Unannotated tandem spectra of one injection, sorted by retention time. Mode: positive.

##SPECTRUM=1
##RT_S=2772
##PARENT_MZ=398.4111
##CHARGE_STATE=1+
No. | mass | Intensity
:--- | :--- | :---
1 | 102.0968 | 82
2 | 199.1731 | 171
3 | 281.2191 | 96
4 | 299.2767 | 999
5 | 300.1637 | 106
6 | 314.8647 | 93
7 | 320.7627 | 135
8 | 324.7433 | 116
9 | 326.8653 | 114
10 | 343.4034 | 133
11 | 353.6616 | 600
12 | 365.6750 | 97
13 | 371.2752 | 122
14 | 382.1249 | 157
//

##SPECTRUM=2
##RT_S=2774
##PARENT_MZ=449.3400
No. | mass | Intensity
:--- | :--- | :---
1 | 123.1060 | 999
2 | 163.2006 | 200
3 | 179.1887 | 236
4 | 291.3448 | 208
5 | 307.3610 | 224
6 | 319.7330 | 114
7 | 379.6626 | 248
8 | 402.6768 | 249
9 | 403.6587 | 169
10 | 405.6647 | 149
11 | 413.6885 | 798
12 | 430.6835 | 440
13 | 432.6819 | 328
14 | 433.3714 | 252
//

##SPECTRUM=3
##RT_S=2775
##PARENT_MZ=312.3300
No. | mass | Intensity
:--- | :--- | :---
1 | 112.1132 | 271
2 | 118.0787 | 505
3 | 157.1980 | 427
4 | 172.2153 | 809
5 | 201.8161 | 306
6 | 209.2660 | 290
7 | 214.2406 | 951
8 | 224.1846 | 315
9 | 254.3170 | 998
10 | 269.2494 | 480
11 | 278.0746 | 999
12 | 278.8151 | 285
13 | 293.7508 | 835
14 | 304.0746 | 363
//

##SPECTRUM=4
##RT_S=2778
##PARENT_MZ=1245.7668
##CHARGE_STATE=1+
No. | mass | Intensity
:--- | :--- | :---
1 | 461.8003 | 238
2 | 556.5944 | 363
3 | 682.8511 | 417
4 | 862.9988 | 326
5 | 880.7057 | 388
6 | 974.1890 | 339
7 | 1025.1874 | 514
8 | 1081.1880 | 336
9 | 1089.4584 | 325
10 | 1103.3479 | 637
11 | 1103.9952 | 248
12 | 1111.9515 | 331
13 | 1132.4890 | 587
14 | 1228.3127 | 999
//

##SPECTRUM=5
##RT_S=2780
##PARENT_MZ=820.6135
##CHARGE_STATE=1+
No. | mass | Intensity
:--- | :--- | :---
1 | 459.4271 | 198
2 | 460.4270 | 199
3 | 481.4348 | 512
4 | 482.4215 | 469
5 | 487.5485 | 119
6 | 515.5452 | 111
7 | 621.7775 | 34
8 | 803.0055 | 368
9 | 803.8704 | 999
//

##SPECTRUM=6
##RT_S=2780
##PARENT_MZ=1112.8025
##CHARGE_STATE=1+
No. | mass | Intensity
:--- | :--- | :---
1 | 227.2003 | 972
2 | 255.2316 | 162
3 | 283.2629 | 999
//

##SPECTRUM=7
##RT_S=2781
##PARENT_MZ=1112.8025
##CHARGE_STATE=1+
No. | mass | Intensity
:--- | :--- | :---
1 | 227.2636 | 233
2 | 283.3501 | 999
3 | 284.0369 | 149
4 | 359.4413 | 35
5 | 1095.3936 | 36
6 | 1096.0876 | 199
//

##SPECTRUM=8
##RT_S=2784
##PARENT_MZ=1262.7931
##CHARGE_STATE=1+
No. | mass | Intensity
:--- | :--- | :---
1 | 371.3652 | 355
2 | 634.9355 | 469
3 | 671.9083 | 336
4 | 688.4695 | 359
5 | 854.6066 | 338
6 | 895.8054 | 311
7 | 896.5966 | 279
8 | 938.5587 | 368
9 | 951.2850 | 317
10 | 987.9700 | 337
11 | 1149.0001 | 969
12 | 1150.5349 | 664
13 | 1205.3988 | 399
14 | 1245.2515 | 999
//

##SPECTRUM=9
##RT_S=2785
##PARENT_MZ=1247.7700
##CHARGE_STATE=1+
No. | mass | Intensity
:--- | :--- | :---
1 | 309.3821 | 215
2 | 538.7950 | 150
3 | 655.5416 | 183
4 | 879.7091 | 169
5 | 935.8503 | 159
6 | 1043.2371 | 175
7 | 1045.0864 | 999
8 | 1105.2189 | 270
9 | 1188.1631 | 220
10 | 1189.3740 | 390
11 | 1202.0703 | 174
12 | 1202.9998 | 222
13 | 1229.9513 | 484
14 | 1231.2950 | 592
//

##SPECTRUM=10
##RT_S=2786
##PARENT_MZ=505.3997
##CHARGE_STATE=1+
No. | mass | Intensity
:--- | :--- | :---
1 | 193.2219 | 33
2 | 283.3156 | 43
3 | 341.2848 | 31
4 | 447.4627 | 72
5 | 449.5193 | 142
6 | 459.7230 | 69
7 | 469.6980 | 144
8 | 473.6504 | 37
9 | 477.6516 | 31
10 | 487.5497 | 999
11 | 488.4134 | 66
12 | 497.2192 | 73
//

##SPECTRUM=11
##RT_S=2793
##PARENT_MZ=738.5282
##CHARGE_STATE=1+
No. | mass | Intensity
:--- | :--- | :---
1 | 278.2175 | 131
2 | 349.3970 | 183
3 | 375.3882 | 309
4 | 475.4381 | 276
5 | 476.4404 | 284
6 | 551.7427 | 131
7 | 553.7360 | 293
8 | 597.7701 | 508
9 | 602.7502 | 181
10 | 678.9026 | 167
11 | 679.6133 | 466
12 | 680.7843 | 261
13 | 720.7474 | 999
14 | 721.5852 | 168
//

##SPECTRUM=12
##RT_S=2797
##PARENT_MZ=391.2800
No. | mass | Intensity
:--- | :--- | :---
1 | 149.0741 | 999
2 | 167.0907 | 206
3 | 261.1464 | 191
4 | 279.2558 | 911
//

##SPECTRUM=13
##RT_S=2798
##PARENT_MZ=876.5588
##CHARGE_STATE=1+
No. | mass | Intensity
:--- | :--- | :---
1 | 481.5253 | 518
2 | 547.7767 | 178
3 | 575.7946 | 337
4 | 616.8002 | 210
5 | 650.6641 | 155
6 | 691.2030 | 152
7 | 691.9033 | 999
8 | 816.0115 | 140
9 | 816.8667 | 179
10 | 817.6964 | 152
11 | 818.8606 | 510
12 | 832.7125 | 138
13 | 858.9833 | 476
14 | 860.0040 | 346
//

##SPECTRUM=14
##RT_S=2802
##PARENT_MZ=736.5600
No. | mass | Intensity
:--- | :--- | :---
1 | 109.1016 | 32
2 | 184.0731 | 999
3 | 185.0767 | 128
4 | 186.0771 | 63
5 | 549.4872 | 61
6 | 550.4888 | 54
7 | 551.4933 | 412
//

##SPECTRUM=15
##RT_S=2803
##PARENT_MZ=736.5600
No. | mass | Intensity
:--- | :--- | :---
1 | 184.1141 | 35
2 | 549.7063 | 142
3 | 550.6677 | 176
4 | 551.7111 | 999
5 | 678.7362 | 96
6 | 718.8013 | 43
7 | 719.6512 | 34
//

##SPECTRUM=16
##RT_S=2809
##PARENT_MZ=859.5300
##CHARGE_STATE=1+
No. | mass | Intensity
:--- | :--- | :---
1 | 283.1288 | 935
2 | 284.1028 | 300
3 | 285.1088 | 234
4 | 575.8854 | 114
5 | 576.8647 | 143
6 | 577.8195 | 300
7 | 597.6371 | 116
8 | 598.7389 | 121
9 | 599.7213 | 999
10 | 617.7969 | 88
11 | 674.9039 | 167
12 | 697.8114 | 88
13 | 801.9681 | 39
14 | 842.0134 | 124
//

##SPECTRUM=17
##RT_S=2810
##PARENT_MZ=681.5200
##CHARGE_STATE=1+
No. | mass | Intensity
:--- | :--- | :---
1 | 184.0732 | 999
2 | 185.0768 | 383
3 | 186.0776 | 331
4 | 187.0810 | 45
//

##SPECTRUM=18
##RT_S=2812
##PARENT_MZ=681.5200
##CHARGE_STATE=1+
No. | mass | Intensity
:--- | :--- | :---
1 | 184.1057 | 999
2 | 185.0995 | 417
3 | 186.1131 | 271
4 | 186.9689 | 37
//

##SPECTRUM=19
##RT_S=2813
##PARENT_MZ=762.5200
No. | mass | Intensity
:--- | :--- | :---
1 | 184.1147 | 160
2 | 185.0654 | 32
3 | 575.7506 | 132
4 | 576.7327 | 183
5 | 577.7162 | 999
6 | 744.9019 | 143
//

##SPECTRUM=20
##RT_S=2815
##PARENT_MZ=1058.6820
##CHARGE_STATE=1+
No. | mass | Intensity
:--- | :--- | :---
1 | 554.7168 | 155
2 | 572.7396 | 999
3 | 679.6662 | 132
4 | 734.7550 | 249
5 | 809.0505 | 90
6 | 809.8844 | 69
7 | 837.7190 | 51
8 | 896.1378 | 64
9 | 896.9711 | 328
10 | 939.8778 | 104
11 | 983.0349 | 66
12 | 998.9017 | 54
13 | 1040.8672 | 204
14 | 1042.1141 | 103
//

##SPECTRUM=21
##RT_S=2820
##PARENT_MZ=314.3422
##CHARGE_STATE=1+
No. | mass | Intensity
:--- | :--- | :---
1 | 141.0018 | 37
2 | 244.2686 | 51
3 | 258.1969 | 91
4 | 297.3316 | 999
5 | 300.3223 | 106
//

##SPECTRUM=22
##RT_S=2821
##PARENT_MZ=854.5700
No. | mass | Intensity
:--- | :--- | :---
1 | 287.2184 | 118
2 | 549.6482 | 399
3 | 574.8481 | 121
4 | 575.7787 | 155
5 | 669.8643 | 585
6 | 700.8219 | 231
7 | 767.8159 | 168
8 | 792.1892 | 174
9 | 795.9463 | 318
10 | 796.9648 | 301
11 | 819.0979 | 124
12 | 836.2302 | 198
13 | 836.9944 | 999
14 | 837.9072 | 412
//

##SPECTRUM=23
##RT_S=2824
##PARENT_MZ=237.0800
No. | mass | Intensity
:--- | :--- | :---
1 | 116.9679 | 517
2 | 134.9784 | 80
3 | 195.0359 | 999
4 | 237.0829 | 140
//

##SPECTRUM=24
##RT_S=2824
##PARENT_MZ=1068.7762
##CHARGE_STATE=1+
No. | mass | Intensity
:--- | :--- | :---
1 | 227.2004 | 634
2 | 255.2316 | 999
3 | 283.2630 | 683
//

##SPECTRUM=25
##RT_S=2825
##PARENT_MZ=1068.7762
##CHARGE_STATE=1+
No. | mass | Intensity
:--- | :--- | :---
1 | 227.2419 | 372
2 | 255.2698 | 886
3 | 283.3220 | 999
4 | 283.9603 | 69
5 | 1051.8674 | 192
//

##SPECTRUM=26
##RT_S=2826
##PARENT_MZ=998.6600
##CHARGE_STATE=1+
No. | mass | Intensity
:--- | :--- | :---
1 | 494.7010 | 266
2 | 512.6850 | 999
3 | 674.7533 | 269
4 | 836.7244 | 495
5 | 837.4907 | 31
6 | 964.1016 | 44
7 | 981.0966 | 64
//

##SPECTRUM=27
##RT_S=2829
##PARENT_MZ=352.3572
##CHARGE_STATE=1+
No. | mass | Intensity
:--- | :--- | :---
1 | 95.1141 | 165
2 | 149.1147 | 107
3 | 170.2059 | 411
4 | 185.0025 | 124
5 | 198.2234 | 487
6 | 221.1751 | 251
7 | 289.3144 | 220
8 | 293.3490 | 173
9 | 304.2260 | 107
10 | 308.3532 | 85
11 | 316.3361 | 144
12 | 322.3799 | 169
13 | 334.4086 | 999
//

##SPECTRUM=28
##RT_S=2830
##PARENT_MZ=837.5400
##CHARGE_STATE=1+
No. | mass | Intensity
:--- | :--- | :---
1 | 475.4683 | 191
2 | 480.3872 | 133
3 | 481.3419 | 491
4 | 499.4174 | 367
5 | 512.7460 | 139
6 | 513.6680 | 389
7 | 577.8247 | 191
8 | 761.8042 | 130
9 | 763.7563 | 101
10 | 778.8522 | 362
11 | 779.6614 | 211
12 | 805.8430 | 310
13 | 819.7689 | 999
14 | 820.8821 | 121
//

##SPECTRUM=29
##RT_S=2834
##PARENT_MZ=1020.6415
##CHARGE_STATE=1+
No. | mass | Intensity
:--- | :--- | :---
1 | 858.8785 | 999
2 | 859.8986 | 133
//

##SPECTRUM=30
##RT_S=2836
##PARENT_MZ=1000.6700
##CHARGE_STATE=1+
No. | mass | Intensity
:--- | :--- | :---
1 | 512.7287 | 922
2 | 513.7469 | 999
3 | 514.8112 | 839
4 | 598.8052 | 121
5 | 674.9551 | 134
6 | 676.8165 | 203
7 | 827.8906 | 124
8 | 837.1149 | 206
9 | 837.9016 | 356
10 | 838.8817 | 819
11 | 880.7185 | 916
12 | 965.8047 | 140
13 | 983.1266 | 451
14 | 983.8550 | 148
//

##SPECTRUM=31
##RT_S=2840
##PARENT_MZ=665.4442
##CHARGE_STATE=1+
No. | mass | Intensity
:--- | :--- | :---
1 | 347.4095 | 129
2 | 348.3996 | 75
3 | 524.7296 | 70
4 | 541.6937 | 85
5 | 552.6377 | 59
6 | 553.4954 | 92
7 | 589.8207 | 56
8 | 607.5759 | 607
9 | 608.6763 | 670
10 | 609.5797 | 999
11 | 620.7834 | 52
12 | 646.7673 | 113
13 | 647.7492 | 318
14 | 648.6326 | 103
//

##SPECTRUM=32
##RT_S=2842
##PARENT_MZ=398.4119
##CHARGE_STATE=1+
No. | mass | Intensity
:--- | :--- | :---
1 | 113.1222 | 210
2 | 215.2223 | 54
3 | 228.2879 | 46
4 | 281.0219 | 61
5 | 283.3562 | 140
6 | 295.3013 | 63
7 | 296.3521 | 73
8 | 299.2891 | 224
9 | 342.3979 | 103
10 | 353.3727 | 68
11 | 363.4453 | 183
12 | 379.7076 | 105
13 | 381.4663 | 999
14 | 390.1272 | 78
//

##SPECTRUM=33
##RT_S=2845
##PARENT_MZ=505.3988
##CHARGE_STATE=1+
No. | mass | Intensity
:--- | :--- | :---
1 | 255.2814 | 60
2 | 377.6911 | 37
3 | 447.5042 | 80
4 | 459.6827 | 71
5 | 461.6714 | 31
6 | 486.7700 | 88
7 | 487.6806 | 999
8 | 488.7462 | 85
9 | 497.1544 | 41
//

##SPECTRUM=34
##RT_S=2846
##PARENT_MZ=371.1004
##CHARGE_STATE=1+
No. | mass | Intensity
:--- | :--- | :---
1 | 116.9678 | 215
2 | 195.0358 | 999
3 | 268.9493 | 76
4 | 285.0092 | 42
5 | 310.9965 | 58
6 | 329.0066 | 46
7 | 339.3249 | 47
//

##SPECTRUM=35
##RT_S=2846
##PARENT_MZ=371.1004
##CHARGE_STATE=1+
No. | mass | Intensity
:--- | :--- | :---
1 | 195.1126 | 93
2 | 259.2988 | 39
3 | 295.0960 | 42
4 | 311.2098 | 32
5 | 329.1187 | 263
6 | 353.3492 | 114
7 | 355.2056 | 999
8 | 356.0125 | 31
//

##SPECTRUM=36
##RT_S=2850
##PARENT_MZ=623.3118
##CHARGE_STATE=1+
No. | mass | Intensity
:--- | :--- | :---
1 | 267.2915 | 642
2 | 322.1198 | 361
3 | 567.4198 | 93
4 | 604.9359 | 76
5 | 605.8230 | 202
6 | 606.4402 | 999
//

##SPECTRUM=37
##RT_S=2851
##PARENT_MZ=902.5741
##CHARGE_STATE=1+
No. | mass | Intensity
:--- | :--- | :---
1 | 105.8633 | 50
2 | 133.0842 | 80
3 | 156.1385 | 51
4 | 175.8331 | 50
5 | 184.0738 | 92
6 | 199.1670 | 78
7 | 227.2003 | 999
8 | 228.2040 | 192
9 | 326.0300 | 55
10 | 377.9178 | 45
11 | 399.2849 | 49
12 | 495.2553 | 55
13 | 817.4949 | 101
14 | 844.5278 | 57
//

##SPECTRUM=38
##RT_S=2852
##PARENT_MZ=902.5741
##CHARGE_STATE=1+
No. | mass | Intensity
:--- | :--- | :---
1 | 287.0466 | 428
2 | 575.7528 | 792
3 | 642.7241 | 387
4 | 703.1583 | 188
5 | 717.9835 | 565
6 | 815.4880 | 267
7 | 817.7216 | 999
8 | 844.9668 | 243
9 | 866.7566 | 201
10 | 870.9187 | 284
11 | 878.5513 | 257
12 | 884.1921 | 227
13 | 884.9803 | 945
14 | 885.9064 | 177
//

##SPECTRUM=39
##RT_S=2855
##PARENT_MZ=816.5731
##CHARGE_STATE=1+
No. | mass | Intensity
:--- | :--- | :---
1 | 184.1723 | 301
2 | 210.2471 | 92
3 | 463.4518 | 41
4 | 534.3503 | 40
5 | 575.8699 | 56
6 | 599.7233 | 49
7 | 631.8389 | 999
8 | 675.8925 | 70
9 | 729.5972 | 66
10 | 780.8693 | 144
11 | 782.9407 | 138
12 | 784.9486 | 37
13 | 798.9487 | 617
14 | 799.9343 | 257
//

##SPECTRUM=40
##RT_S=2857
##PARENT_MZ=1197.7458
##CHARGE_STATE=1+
No. | mass | Intensity
:--- | :--- | :---
1 | 309.2028 | 442
2 | 603.7302 | 716
3 | 623.5731 | 394
4 | 656.6343 | 455
5 | 790.1350 | 486
6 | 892.7140 | 441
7 | 906.9185 | 999
8 | 997.9232 | 426
9 | 1003.0754 | 717
10 | 1056.1558 | 736
11 | 1112.9736 | 783
12 | 1115.6709 | 500
13 | 1124.0858 | 549
14 | 1155.2228 | 514
//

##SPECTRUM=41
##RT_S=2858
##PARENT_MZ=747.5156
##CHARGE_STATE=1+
No. | mass | Intensity
:--- | :--- | :---
1 | 184.0963 | 976
2 | 185.1581 | 149
3 | 309.3841 | 312
4 | 433.4275 | 194
5 | 434.3664 | 134
6 | 435.4832 | 164
7 | 562.7873 | 261
8 | 575.7062 | 566
9 | 606.7002 | 527
10 | 671.9343 | 154
11 | 689.7848 | 207
12 | 691.7032 | 222
13 | 729.7693 | 999
14 | 730.8091 | 222
//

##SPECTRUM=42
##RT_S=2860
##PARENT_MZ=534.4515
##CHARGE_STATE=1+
No. | mass | Intensity
:--- | :--- | :---
1 | 446.7748 | 43
2 | 447.4991 | 142
3 | 458.6932 | 77
4 | 476.5146 | 188
5 | 479.4661 | 71
6 | 489.5692 | 79
7 | 492.7305 | 63
8 | 498.6813 | 99
9 | 499.5992 | 76
10 | 502.6862 | 222
11 | 515.6897 | 228
12 | 516.6504 | 999
13 | 517.4999 | 295
14 | 525.8870 | 55
//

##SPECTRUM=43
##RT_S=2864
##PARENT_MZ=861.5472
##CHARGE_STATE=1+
No. | mass | Intensity
:--- | :--- | :---
1 | 299.1656 | 102
2 | 497.4790 | 208
3 | 499.4341 | 92
4 | 501.3717 | 106
5 | 519.7824 | 125
6 | 575.8754 | 195
7 | 581.5726 | 133
8 | 601.7631 | 999
9 | 676.9309 | 452
10 | 776.8401 | 95
11 | 803.8434 | 129
12 | 829.8152 | 144
13 | 843.6992 | 510
14 | 844.5386 | 136
//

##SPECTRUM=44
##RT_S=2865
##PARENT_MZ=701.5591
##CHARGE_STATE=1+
No. | mass | Intensity
:--- | :--- | :---
1 | 184.1454 | 999
2 | 641.6736 | 85
3 | 642.6660 | 45
4 | 683.7806 | 149
//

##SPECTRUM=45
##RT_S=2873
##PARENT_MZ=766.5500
No. | mass | Intensity
:--- | :--- | :---
1 | 184.1010 | 42
2 | 303.3531 | 48
3 | 377.3878 | 999
4 | 390.3997 | 232
5 | 500.4128 | 60
6 | 526.6328 | 55
7 | 549.6648 | 50
8 | 625.0858 | 40
9 | 625.7308 | 439
10 | 647.6398 | 30
11 | 707.7107 | 209
12 | 708.8308 | 56
13 | 748.7557 | 472
14 | 749.6862 | 133
//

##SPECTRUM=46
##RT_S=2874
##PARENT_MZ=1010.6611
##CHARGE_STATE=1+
No. | mass | Intensity
:--- | :--- | :---
1 | 310.3786 | 56
2 | 506.6169 | 450
3 | 524.8291 | 54
4 | 647.9512 | 44
5 | 668.6981 | 66
6 | 686.7708 | 67
7 | 831.0563 | 55
8 | 848.9242 | 204
9 | 905.0846 | 60
10 | 950.8002 | 47
11 | 953.0105 | 137
12 | 978.9347 | 63
13 | 992.9088 | 999
14 | 993.8785 | 149
//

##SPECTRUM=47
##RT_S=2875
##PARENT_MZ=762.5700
No. | mass | Intensity
:--- | :--- | :---
1 | 155.0101 | 38
2 | 184.0732 | 999
3 | 185.0769 | 150
4 | 186.0785 | 54
5 | 575.5013 | 44
6 | 576.5048 | 71
7 | 577.5095 | 297
8 | 603.5356 | 56
9 | 621.5445 | 68
//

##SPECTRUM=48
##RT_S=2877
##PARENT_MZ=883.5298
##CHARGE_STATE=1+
No. | mass | Intensity
:--- | :--- | :---
1 | 283.1155 | 962
2 | 601.6393 | 434
3 | 623.0010 | 36
4 | 623.6866 | 999
5 | 624.3833 | 43
6 | 641.7359 | 87
//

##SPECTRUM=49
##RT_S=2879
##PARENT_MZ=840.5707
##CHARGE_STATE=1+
No. | mass | Intensity
:--- | :--- | :---
1 | 501.4359 | 81
2 | 574.7075 | 117
3 | 612.4532 | 124
4 | 633.9252 | 74
5 | 655.8788 | 999
6 | 764.8657 | 102
7 | 780.8456 | 86
8 | 781.9042 | 259
9 | 782.9062 | 82
10 | 795.8689 | 123
11 | 808.8474 | 239
12 | 822.9237 | 675
13 | 823.8951 | 249
14 | 831.9437 | 83
//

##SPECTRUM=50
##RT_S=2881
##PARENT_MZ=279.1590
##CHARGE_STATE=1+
No. | mass | Intensity
:--- | :--- | :---
1 | 149.0695 | 999
2 | 167.0849 | 57
//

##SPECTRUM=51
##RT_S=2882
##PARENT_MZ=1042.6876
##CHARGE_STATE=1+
No. | mass | Intensity
:--- | :--- | :---
1 | 498.6534 | 33
2 | 538.8289 | 181
3 | 556.7314 | 999
4 | 557.4301 | 37
5 | 718.0521 | 44
6 | 718.8175 | 195
7 | 821.6805 | 53
8 | 880.0251 | 40
9 | 880.9720 | 361
10 | 951.8898 | 176
11 | 1024.9473 | 62
//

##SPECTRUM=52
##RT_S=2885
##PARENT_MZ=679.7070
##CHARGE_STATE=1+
No. | mass | Intensity
:--- | :--- | :---
1 | 184.0732 | 999
2 | 185.0768 | 274
3 | 186.0773 | 131
4 | 340.3567 | 87
5 | 341.3596 | 80
//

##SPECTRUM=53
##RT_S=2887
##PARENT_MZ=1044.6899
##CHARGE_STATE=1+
No. | mass | Intensity
:--- | :--- | :---
1 | 538.8550 | 84
2 | 539.7269 | 168
3 | 540.7604 | 169
4 | 556.8226 | 680
5 | 557.7540 | 962
6 | 558.7225 | 999
7 | 718.8976 | 102
8 | 719.9465 | 249
9 | 720.9324 | 309
10 | 881.1166 | 115
11 | 881.9932 | 289
12 | 883.0118 | 919
13 | 953.9503 | 116
14 | 1027.0250 | 161
//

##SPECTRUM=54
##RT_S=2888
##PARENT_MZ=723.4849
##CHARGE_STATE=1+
No. | mass | Intensity
:--- | :--- | :---
1 | 133.0865 | 67
2 | 146.9815 | 76
3 | 184.0730 | 999
4 | 185.0761 | 154
5 | 309.2809 | 64
6 | 323.8011 | 48
7 | 341.3554 | 68
8 | 353.6711 | 47
9 | 429.1848 | 52
10 | 450.2892 | 54
11 | 493.2903 | 51
12 | 540.4734 | 442
13 | 664.4680 | 169
14 | 694.8128 | 47
//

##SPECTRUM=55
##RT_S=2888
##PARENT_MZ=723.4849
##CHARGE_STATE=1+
No. | mass | Intensity
:--- | :--- | :---
1 | 184.1651 | 328
2 | 362.3814 | 74
3 | 450.6612 | 106
4 | 538.7794 | 151
5 | 596.5834 | 92
6 | 609.8019 | 129
7 | 624.0901 | 69
8 | 647.5674 | 113
9 | 663.6813 | 197
10 | 664.7253 | 999
11 | 665.7328 | 83
12 | 704.9066 | 110
13 | 705.7206 | 440
14 | 706.7574 | 249
//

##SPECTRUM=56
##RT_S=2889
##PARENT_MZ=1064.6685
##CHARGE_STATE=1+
No. | mass | Intensity
:--- | :--- | :---
1 | 527.3448 | 32
2 | 902.9137 | 999
3 | 903.9023 | 326
//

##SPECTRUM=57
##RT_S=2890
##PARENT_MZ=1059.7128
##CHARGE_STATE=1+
No. | mass | Intensity
:--- | :--- | :---
1 | 680.5571 | 603
2 | 689.6000 | 417
3 | 736.0190 | 338
4 | 763.9327 | 485
5 | 764.6674 | 459
6 | 837.8389 | 303
7 | 838.9203 | 572
8 | 940.1168 | 772
9 | 940.9758 | 999
10 | 946.6289 | 293
11 | 1000.1331 | 367
12 | 1002.1429 | 360
13 | 1042.0082 | 832
14 | 1043.1473 | 660
//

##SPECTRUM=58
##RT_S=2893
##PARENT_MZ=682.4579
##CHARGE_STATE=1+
No. | mass | Intensity
:--- | :--- | :---
1 | 527.5764 | 104
2 | 556.7255 | 98
3 | 601.9075 | 91
4 | 619.8273 | 350
5 | 622.7281 | 87
6 | 624.8063 | 187
7 | 626.8387 | 216
8 | 632.3287 | 88
9 | 637.7160 | 346
10 | 639.8824 | 90
11 | 647.7365 | 123
12 | 664.1537 | 247
13 | 664.9713 | 367
14 | 665.7820 | 999
//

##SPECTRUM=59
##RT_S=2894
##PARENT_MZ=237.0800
No. | mass | Intensity
:--- | :--- | :---
1 | 116.9679 | 541
2 | 134.9783 | 81
3 | 195.0358 | 999
4 | 237.0828 | 140
//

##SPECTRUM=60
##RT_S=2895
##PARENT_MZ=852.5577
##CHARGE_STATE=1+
No. | mass | Intensity
:--- | :--- | :---
1 | 184.1346 | 905
2 | 664.7313 | 350
3 | 667.7339 | 835
4 | 697.7322 | 374
5 | 711.9202 | 328
6 | 727.1176 | 309
7 | 765.7319 | 363
8 | 794.0782 | 326
9 | 794.9967 | 397
10 | 818.7604 | 345
11 | 834.1667 | 373
12 | 834.9260 | 999
13 | 835.8303 | 739
14 | 843.8221 | 509
//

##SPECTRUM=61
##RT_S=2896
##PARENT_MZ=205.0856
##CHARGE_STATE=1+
No. | mass | Intensity
:--- | :--- | :---
1 | 104.1379 | 43
2 | 107.1079 | 273
3 | 148.0303 | 123
4 | 149.0995 | 999
5 | 178.1164 | 43
6 | 188.2121 | 550
7 | 189.2397 | 240
//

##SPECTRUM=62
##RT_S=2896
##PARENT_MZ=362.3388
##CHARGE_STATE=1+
No. | mass | Intensity
:--- | :--- | :---
1 | 123.1158 | 21
2 | 125.8344 | 16
3 | 151.1485 | 17
4 | 175.1283 | 14
5 | 235.0687 | 14
6 | 250.2706 | 15
7 | 254.8180 | 15
8 | 362.3395 | 999
//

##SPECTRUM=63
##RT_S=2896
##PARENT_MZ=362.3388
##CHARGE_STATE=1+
No. | mass | Intensity
:--- | :--- | :---
1 | 99.1041 | 560
2 | 123.1336 | 521
3 | 157.1472 | 353
4 | 162.1664 | 642
5 | 165.1940 | 300
6 | 166.2129 | 487
7 | 299.3434 | 629
8 | 302.3607 | 679
9 | 307.2778 | 727
10 | 311.3596 | 273
11 | 319.3533 | 551
12 | 321.3089 | 380
13 | 332.3506 | 414
14 | 343.8334 | 999
//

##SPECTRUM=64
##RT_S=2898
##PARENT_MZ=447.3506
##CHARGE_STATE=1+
No. | mass | Intensity
:--- | :--- | :---
1 | 141.1708 | 599
2 | 149.1019 | 60
3 | 289.2175 | 999
4 | 307.3047 | 204
5 | 431.2614 | 31
//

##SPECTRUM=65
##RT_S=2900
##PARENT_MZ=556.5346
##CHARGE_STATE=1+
No. | mass | Intensity
:--- | :--- | :---
1 | 95.0856 | 55
2 | 109.1013 | 43
3 | 252.2687 | 65
4 | 256.2635 | 222
5 | 264.2687 | 504
6 | 265.2526 | 188
7 | 282.2793 | 786
8 | 300.2899 | 824
9 | 318.3004 | 325
10 | 520.5088 | 228
11 | 538.5192 | 999
//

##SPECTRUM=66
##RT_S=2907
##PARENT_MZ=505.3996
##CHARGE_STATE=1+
No. | mass | Intensity
:--- | :--- | :---
1 | 406.2061 | 51
2 | 407.6791 | 76
3 | 417.4189 | 43
4 | 445.6860 | 96
5 | 447.7400 | 85
6 | 449.7224 | 100
7 | 455.5340 | 60
8 | 459.7429 | 103
9 | 469.7627 | 144
10 | 473.7538 | 58
11 | 486.9790 | 55
12 | 487.6629 | 999
13 | 488.5035 | 48
14 | 497.1885 | 110
//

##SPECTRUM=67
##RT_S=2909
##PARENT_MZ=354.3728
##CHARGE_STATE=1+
No. | mass | Intensity
:--- | :--- | :---
1 | 103.0876 | 999
2 | 175.1577 | 579
3 | 267.1262 | 136
4 | 294.3452 | 31
5 | 336.3846 | 210
6 | 337.3296 | 312
//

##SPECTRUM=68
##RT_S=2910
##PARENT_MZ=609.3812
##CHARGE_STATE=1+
No. | mass | Intensity
:--- | :--- | :---
1 | 477.6806 | 88
2 | 508.5045 | 67
3 | 549.7264 | 57
4 | 550.7488 | 65
5 | 551.6913 | 111
6 | 552.6766 | 129
7 | 553.5773 | 351
8 | 564.7056 | 127
9 | 573.7575 | 95
10 | 574.8254 | 82
11 | 577.8121 | 55
12 | 590.7770 | 737
13 | 591.6924 | 999
14 | 592.6125 | 317
//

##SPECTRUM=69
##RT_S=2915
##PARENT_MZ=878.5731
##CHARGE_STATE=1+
No. | mass | Intensity
:--- | :--- | :---
1 | 309.3140 | 206
2 | 415.7421 | 276
3 | 564.2786 | 398
4 | 618.7976 | 329
5 | 623.7937 | 210
6 | 712.7726 | 277
7 | 784.2748 | 215
8 | 793.7723 | 275
9 | 818.9028 | 334
10 | 819.7249 | 298
11 | 855.5598 | 257
12 | 858.2446 | 249
13 | 860.9337 | 999
14 | 861.9196 | 441
//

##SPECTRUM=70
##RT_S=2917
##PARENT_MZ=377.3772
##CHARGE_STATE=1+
No. | mass | Intensity
:--- | :--- | :---
1 | 95.0856 | 290
2 | 97.0648 | 247
3 | 97.1012 | 291
4 | 107.0855 | 176
5 | 109.1011 | 516
6 | 111.1168 | 237
7 | 121.1011 | 264
8 | 123.1167 | 582
9 | 125.0959 | 241
10 | 137.1323 | 226
11 | 149.1323 | 265
12 | 167.1429 | 281
13 | 191.1792 | 204
14 | 377.3807 | 999
//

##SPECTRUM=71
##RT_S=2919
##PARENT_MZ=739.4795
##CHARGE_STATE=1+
No. | mass | Intensity
:--- | :--- | :---
1 | 95.0858 | 31
2 | 184.0732 | 999
3 | 185.0770 | 149
4 | 186.0776 | 52
5 | 227.2012 | 50
6 | 256.2352 | 39
7 | 340.3217 | 33
8 | 488.3837 | 33
9 | 599.4953 | 36
//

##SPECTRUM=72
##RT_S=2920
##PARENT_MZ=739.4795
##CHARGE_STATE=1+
No. | mass | Intensity
:--- | :--- | :---
1 | 184.0913 | 897
2 | 185.0279 | 177
3 | 340.3963 | 208
4 | 351.3914 | 200
5 | 377.3864 | 530
6 | 475.5362 | 262
7 | 599.7366 | 602
8 | 608.8574 | 170
9 | 680.7581 | 174
10 | 681.7467 | 625
11 | 682.8475 | 168
12 | 721.9052 | 217
13 | 722.8066 | 999
14 | 723.7567 | 219
//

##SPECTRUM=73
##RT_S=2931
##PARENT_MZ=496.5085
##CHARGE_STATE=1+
No. | mass | Intensity
:--- | :--- | :---
1 | 95.0857 | 71
2 | 97.1013 | 90
3 | 106.9164 | 52
4 | 109.1011 | 75
5 | 123.1168 | 107
6 | 127.1113 | 78
7 | 133.0852 | 51
8 | 137.1314 | 45
9 | 140.1432 | 77
10 | 184.0728 | 98
11 | 440.2051 | 85
12 | 478.5001 | 124
13 | 483.0299 | 55
14 | 496.5043 | 999
//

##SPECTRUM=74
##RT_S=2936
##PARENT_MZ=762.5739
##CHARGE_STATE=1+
No. | mass | Intensity
:--- | :--- | :---
1 | 184.0732 | 999
2 | 185.0767 | 138
3 | 186.0774 | 46
4 | 577.5110 | 119
//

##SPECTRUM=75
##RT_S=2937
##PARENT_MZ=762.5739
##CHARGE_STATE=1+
No. | mass | Intensity
:--- | :--- | :---
1 | 184.1743 | 165
2 | 575.7245 | 142
3 | 576.7260 | 245
4 | 577.7449 | 999
5 | 621.6673 | 99
6 | 704.8319 | 383
7 | 745.1389 | 31
//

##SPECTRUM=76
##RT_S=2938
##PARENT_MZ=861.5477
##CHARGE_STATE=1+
No. | mass | Intensity
:--- | :--- | :---
1 | 518.8104 | 73
2 | 519.7110 | 117
3 | 536.9086 | 35
4 | 537.8383 | 55
5 | 601.7177 | 935
6 | 602.6052 | 35
7 | 605.5911 | 73
8 | 676.9536 | 77
9 | 730.7594 | 999
10 | 843.1084 | 38
11 | 843.9882 | 184
//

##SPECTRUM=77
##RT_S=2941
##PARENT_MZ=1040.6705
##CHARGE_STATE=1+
No. | mass | Intensity
:--- | :--- | :---
1 | 536.7482 | 239
2 | 554.7867 | 53
3 | 698.9314 | 58
4 | 716.7415 | 37
5 | 860.9274 | 138
6 | 878.8961 | 106
7 | 1022.9861 | 999
8 | 1023.9709 | 32
//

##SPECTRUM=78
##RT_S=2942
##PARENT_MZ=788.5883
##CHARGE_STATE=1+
No. | mass | Intensity
:--- | :--- | :---
1 | 184.0728 | 216
2 | 601.7703 | 80
3 | 602.7537 | 163
4 | 603.7296 | 999
5 | 604.6290 | 35
6 | 730.7555 | 384
7 | 770.9227 | 69
//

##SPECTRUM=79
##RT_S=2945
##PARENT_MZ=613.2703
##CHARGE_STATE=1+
No. | mass | Intensity
:--- | :--- | :---
1 | 340.1674 | 185
2 | 596.3288 | 999
3 | 597.0308 | 34
//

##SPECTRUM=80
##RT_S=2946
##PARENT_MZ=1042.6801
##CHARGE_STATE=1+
No. | mass | Intensity
:--- | :--- | :---
1 | 520.7006 | 30
2 | 537.8245 | 128
3 | 538.7211 | 84
4 | 556.7441 | 108
5 | 718.7998 | 42
6 | 729.8221 | 38
7 | 817.9103 | 32
8 | 862.7850 | 96
9 | 879.9261 | 34
10 | 880.8391 | 88
11 | 951.8463 | 90
12 | 1024.8719 | 999
13 | 1025.5879 | 42
//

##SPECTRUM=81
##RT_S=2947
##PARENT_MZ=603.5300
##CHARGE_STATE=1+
No. | mass | Intensity
:--- | :--- | :---
1 | 175.1941 | 230
2 | 177.1970 | 438
3 | 239.2505 | 373
4 | 265.3016 | 610
5 | 290.3609 | 203
6 | 313.3364 | 385
7 | 314.3642 | 574
8 | 319.2919 | 299
9 | 341.4228 | 256
10 | 345.3850 | 999
11 | 347.3990 | 304
12 | 528.8162 | 309
13 | 545.6968 | 235
14 | 585.7272 | 587
//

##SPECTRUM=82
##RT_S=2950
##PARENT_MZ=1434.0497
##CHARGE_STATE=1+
No. | mass | Intensity
:--- | :--- | :---
1 | 704.7383 | 999
2 | 718.7202 | 120
3 | 730.0379 | 30
4 | 730.7867 | 996
5 | 744.8672 | 150
6 | 887.8372 | 54
7 | 913.7878 | 64
8 | 1375.4678 | 68
//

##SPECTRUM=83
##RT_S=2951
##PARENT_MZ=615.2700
No. | mass | Intensity
:--- | :--- | :---
1 | 239.2525 | 291
2 | 241.2539 | 79
3 | 340.0824 | 65
4 | 341.0853 | 75
5 | 342.0708 | 144
6 | 596.5135 | 87
7 | 597.7621 | 466
8 | 598.4309 | 999
//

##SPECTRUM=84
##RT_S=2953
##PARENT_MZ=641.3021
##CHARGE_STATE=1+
No. | mass | Intensity
:--- | :--- | :---
1 | 516.7028 | 136
2 | 517.6285 | 98
3 | 524.7928 | 102
4 | 529.6478 | 180
5 | 541.7698 | 82
6 | 542.6831 | 127
7 | 583.6515 | 151
8 | 584.6215 | 186
9 | 585.6139 | 999
10 | 596.0250 | 142
11 | 596.7016 | 442
12 | 598.3494 | 109
13 | 622.8585 | 263
14 | 623.7408 | 880
//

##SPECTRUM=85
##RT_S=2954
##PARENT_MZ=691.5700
No. | mass | Intensity
:--- | :--- | :---
1 | 184.0731 | 999
2 | 185.0766 | 288
3 | 186.0774 | 117
//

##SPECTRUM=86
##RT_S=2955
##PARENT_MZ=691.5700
No. | mass | Intensity
:--- | :--- | :---
1 | 184.1375 | 999
2 | 185.1139 | 292
3 | 186.1331 | 97
4 | 672.7556 | 44
5 | 673.7872 | 120
//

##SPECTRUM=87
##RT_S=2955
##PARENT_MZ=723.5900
No. | mass | Intensity
:--- | :--- | :---
1 | 124.9999 | 35
2 | 184.0731 | 999
3 | 185.0769 | 269
4 | 186.0775 | 104
5 | 540.4740 | 68
//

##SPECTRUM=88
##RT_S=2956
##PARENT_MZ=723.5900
No. | mass | Intensity
:--- | :--- | :---
1 | 184.1425 | 999
2 | 185.0925 | 190
3 | 186.0674 | 43
4 | 664.7217 | 112
5 | 704.8385 | 64
6 | 705.8046 | 43
//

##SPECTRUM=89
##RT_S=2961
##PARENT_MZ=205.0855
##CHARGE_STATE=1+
No. | mass | Intensity
:--- | :--- | :---
1 | 119.0961 | 58
2 | 145.1385 | 44
3 | 149.1186 | 999
4 | 163.1293 | 326
5 | 164.0423 | 104
6 | 188.1038 | 84
//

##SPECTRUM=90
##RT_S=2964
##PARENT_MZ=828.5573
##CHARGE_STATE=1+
No. | mass | Intensity
:--- | :--- | :---
1 | 184.1465 | 562
2 | 568.9316 | 61
3 | 573.8323 | 233
4 | 574.5817 | 260
5 | 601.8066 | 83
6 | 643.8236 | 144
7 | 687.8279 | 100
8 | 741.7816 | 70
9 | 743.8561 | 441
10 | 748.6676 | 74
11 | 768.7961 | 693
12 | 792.9012 | 74
13 | 810.7925 | 999
14 | 811.8585 | 206
//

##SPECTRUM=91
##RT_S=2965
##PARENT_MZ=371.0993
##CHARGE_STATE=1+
No. | mass | Intensity
:--- | :--- | :---
1 | 116.9679 | 231
2 | 195.0358 | 999
3 | 268.9496 | 77
4 | 285.0093 | 97
5 | 310.9967 | 70
6 | 329.0070 | 48
7 | 339.3265 | 34
8 | 355.0694 | 48
//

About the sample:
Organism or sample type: Homo sapiens
MS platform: LTQ Orbitrap Velos
Treatment: icMERS-CoV infection
Method: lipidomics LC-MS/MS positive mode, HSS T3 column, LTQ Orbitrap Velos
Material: primary human airway epithelial cells
Time: 48 h
Project: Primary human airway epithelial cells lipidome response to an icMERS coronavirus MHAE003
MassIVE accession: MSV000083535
